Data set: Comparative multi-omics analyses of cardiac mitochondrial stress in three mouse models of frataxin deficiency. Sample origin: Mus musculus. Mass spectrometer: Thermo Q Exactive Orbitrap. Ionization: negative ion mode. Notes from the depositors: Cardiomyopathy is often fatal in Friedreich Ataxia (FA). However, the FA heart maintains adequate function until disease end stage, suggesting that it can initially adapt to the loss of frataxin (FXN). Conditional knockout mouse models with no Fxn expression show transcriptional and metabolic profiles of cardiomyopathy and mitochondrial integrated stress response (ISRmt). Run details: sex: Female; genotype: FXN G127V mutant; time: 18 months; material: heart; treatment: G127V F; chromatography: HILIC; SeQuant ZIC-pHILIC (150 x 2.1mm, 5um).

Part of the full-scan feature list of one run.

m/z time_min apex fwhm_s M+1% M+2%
195.139 2.28 1.2e5 10 - -
237.150 2.28 6.2e4 15 - -
201.150 2.28 5.7e4 11 - -
213.022 2.28 4.7e4 8 - -
404.015 2.28 3.3e4 8 - -
231.160 2.28 3.3e4 13 - -
557.281 2.28 2.9e4 10 - -
454.317 2.28 2.3e4 15 - -
125.044 2.28 1.8e4 9 - -
200.056 2.28 1.5e4 13 - -
473.260 2.30 5.2e4 10 - -
285.207 2.30 5.2e4 18 - -
279.973 2.30 2.9e4 9 - -
277.976 2.30 2.9e4 9 - -
209.118 2.32 1.6e5 9 - -
554.346 2.32 1.1e5 23 31 -
185.155 2.32 8.3e4 14 - -
283.191 2.32 4.1e4 13 - -
456.333 2.32 2.6e4 18 - -
513.255 2.32 2.1e4 9 - -
183.102 2.32 1.7e4 8 - -
149.988 2.34 8.9e4 38 - -
109.008 2.34 5.2e4 197 - -
313.238 2.34 4.9e4 17 - -
429.234 2.34 4.4e4 10 - -
109.000 2.34 4.3e4 30 - -
128.040 2.34 2.6e4 42 - -
112.056 2.34 2.5e4 75 - -
177.048 2.34 2.2e4 19 - -
239.092 2.34 1.9e4 8 - -
151.021 2.34 1.7e4 6 - -
137.967 2.34 1.6e4 28 - -
155.010 2.34 1.5e4 19 - -
158.118 2.34 1.4e4 15 - -
109.001 2.36 3.8e4 5 - -
135.031 2.36 2.3e4 10 - -
183.139 2.36 2.2e4 19 - -
128.031 2.36 2.1e4 22 - -
223.020 2.38 3.8e4 10 - -
385.208 2.38 2.8e4 8 - -
315.254 2.38 2.1e4 17 - -
162.982 2.41 1.6e5 8 - -
118.992 2.41 7.0e4 9 - -
126.996 2.41 3.0e4 9 - -
500.359 2.41 2.2e4 15 - -
103.004 2.41 2.0e4 172 - -
109.009 2.41 1.8e4 167 - -
218.103 2.41 1.8e4 25 - -
251.129 2.41 1.7e4 8 - -
320.042 2.43 1.7e5 12 24 9
169.123 2.43 1.6e5 12 12 -
211.134 2.43 6.3e4 14 - -
260.096 2.43 4.1e4 10 - -
152.071 2.43 2.2e4 65 - -
144.981 2.43 1.6e4 19 - -
148.952 2.45 1.3e5 10 - -
259.191 2.45 3.6e4 18 - -
215.129 2.45 2.5e4 13 - -
229.144 2.47 3.5e4 19 - -
227.041 2.47 3.4e4 9 - -
498.343 2.47 3.0e4 18 - -
427.179 2.47 2.4e4 12 - -
181.050 2.47 2.0e4 188 - -
167.107 2.47 1.9e4 12 - -
395.089 2.47 1.8e4 13 - -
195.103 2.47 1.6e4 13 - -
183.066 2.49 1.5e4 6 - -
257.176 2.51 9.4e4 32 - -
217.144 2.51 2.7e4 12 - -
402.286 2.51 2.6e4 13 - -
149.947 2.51 2.1e4 6 - -
132.868 2.51 2.0e4 36 - -
239.140 2.51 1.8e4 25 - -
146.013 2.51 1.7e4 8 - -
144.045 2.53 9.4e4 10 - -
255.088 2.53 6.7e4 18 29 -
407.244 2.53 2.8e4 17 - -
173.118 2.56 1.4e5 10 - -
251.088 2.56 5.5e4 9 - -
108.997 2.56 2.2e4 14 - -
167.020 2.56 1.9e4 14 - -
153.067 2.58 3.0e4 15 - -
472.328 2.58 2.5e4 18 - -
149.977 2.58 1.7e4 23 - -
213.067 2.58 1.6e4 25 - -
131.054 2.58 1.5e4 12 - -
118.030 2.58 1.5e4 19 - -
253.144 2.60 4.8e4 21 - -
109.000 2.60 4.4e4 37 - -
155.108 2.60 3.2e4 17 - -
152.012 2.60 2.1e4 187 - -
198.077 2.60 1.7e4 47 - -
108.020 2.60 1.5e4 18 - -
166.062 2.60 1.4e4 14 - -
421.223 2.62 8.7e4 15 24 -
297.134 2.62 4.7e4 13 - -
249.083 2.62 3.8e4 21 - -
195.030 2.62 3.8e4 12 - -
204.981 2.62 3.5e4 9 - -
424.198 2.62 1.8e4 6 - -
137.011 2.62 1.8e4 14 - -
277.144 2.62 1.7e4 66 - -
145.041 2.64 1.9e4 173 - -
258.080 2.64 1.7e4 15 - -
163.061 2.64 1.5e4 64 - -
244.065 2.66 4.3e4 8 - -
357.155 2.66 3.4e4 13 - -
221.082 2.66 2.7e4 8 - -
132.057 2.66 1.5e4 13 - -
497.167 2.69 1.7e5 17 27 -
201.113 2.69 1.7e5 9 - -
249.078 2.69 8.6e4 19 30 -
112.015 2.69 3.8e4 35 - -
121.041 2.69 3.2e4 10 - -
211.036 2.69 2.3e4 194 - -
149.947 2.69 2.3e4 8 - -
125.900 2.69 2.3e4 55 - -
164.994 2.69 2.2e4 186 - -
177.048 2.69 2.0e4 12 - -
144.038 2.69 1.7e4 43 - -
125.097 2.69 1.6e4 5 - -
202.014 2.69 1.5e4 52 - -
149.989 2.71 8.2e4 38 - -
149.989 2.71 7.7e4 43 - -
231.160 2.71 5.9e4 13 - -
112.988 2.71 2.7e4 49 - -
141.067 2.71 1.9e4 243 - -
200.056 2.71 1.6e4 21 - -
446.312 2.71 1.5e4 9 - -
271.985 2.73 1.5e5 9 - -
225.113 2.73 4.8e4 10 - -
244.965 2.73 3.3e4 8 - -
177.092 2.73 2.7e4 12 - -
203.129 2.73 2.7e4 12 - -
183.066 2.73 1.6e4 56 - -
160.999 2.73 1.5e4 17 - -
444.297 2.75 4.8e4 17 - -
183.004 2.75 3.0e4 9 - -
122.061 2.75 2.9e4 13 - -
112.023 2.75 2.7e4 44 - -
519.148 2.75 2.5e4 18 - -
107.050 2.75 2.3e4 8 - -
374.255 2.75 2.3e4 12 - -
498.289 2.75 2.2e4 14 - -
271.086 2.75 1.7e4 8 - -
128.018 2.75 1.6e4 8 - -
269.249 2.75 1.6e4 13 - -
217.035 2.75 1.6e4 17 - -
164.039 2.77 5.7e4 8 - -
224.060 2.77 4.1e4 8 - -
202.091 2.77 2.0e4 5 - -
264.109 2.77 1.8e4 6 - -
340.118 2.77 1.8e4 5 - -
141.092 2.79 9.5e4 13 - -
202.055 2.79 2.5e4 9 - -
135.031 2.79 2.4e4 14 - -
177.047 2.79 1.8e4 27 - -
214.988 2.81 6.4e4 8 - -
242.007 2.81 5.1e4 9 - -
213.026 2.81 3.8e4 13 - -
225.017 2.81 2.7e4 7 - -
149.001 2.81 2.4e4 5 - -
260.096 2.81 1.8e4 7 - -
160.061 2.81 1.7e4 79 - -
483.151 2.84 5.3e4 18 - -
216.985 2.84 2.4e4 5 - -
135.056 2.84 1.7e4 27 - -
193.050 2.84 1.6e4 14 - -
242.070 2.86 3.2e4 16 - -
236.096 2.88 5.8e4 8 - -
227.129 2.88 3.3e4 14 - -
255.160 2.88 2.7e4 14 - -
442.281 2.88 1.8e4 13 - -
115.023 2.88 1.5e4 24 - -
200.129 2.90 5.3e4 13 - -
329.176 2.90 4.0e4 10 - -
329.233 2.90 2.6e4 8 - -
163.076 2.90 2.4e4 7 - -
260.060 2.90 2.3e4 5 - -
150.004 2.90 1.6e4 51 - -
166.993 2.90 1.6e4 8 - -
108.020 2.90 1.6e4 34 - -
423.239 2.92 1.0e5 12 25 -
187.097 2.92 8.9e4 12 - -
418.281 2.92 6.8e4 8 - -
247.072 2.92 6.2e4 10 - -
144.992 2.92 5.1e4 6 - -
230.049 2.92 3.7e4 5 - -
425.255 2.92 3.2e4 12 - -
198.113 2.92 2.2e4 8 - -
274.075 2.92 2.1e4 5 - -
163.999 2.92 1.9e4 320 - -
234.064 2.94 1.6e5 8 26 -
190.108 2.94 8.9e4 5 - -
183.102 2.94 7.5e4 6 - -
363.218 2.94 5.2e4 6 - -
211.097 2.94 4.3e4 8 - -
220.119 2.94 4.1e4 16 - -
330.057 2.94 3.5e4 6 - -
346.223 2.94 3.3e4 5 - -
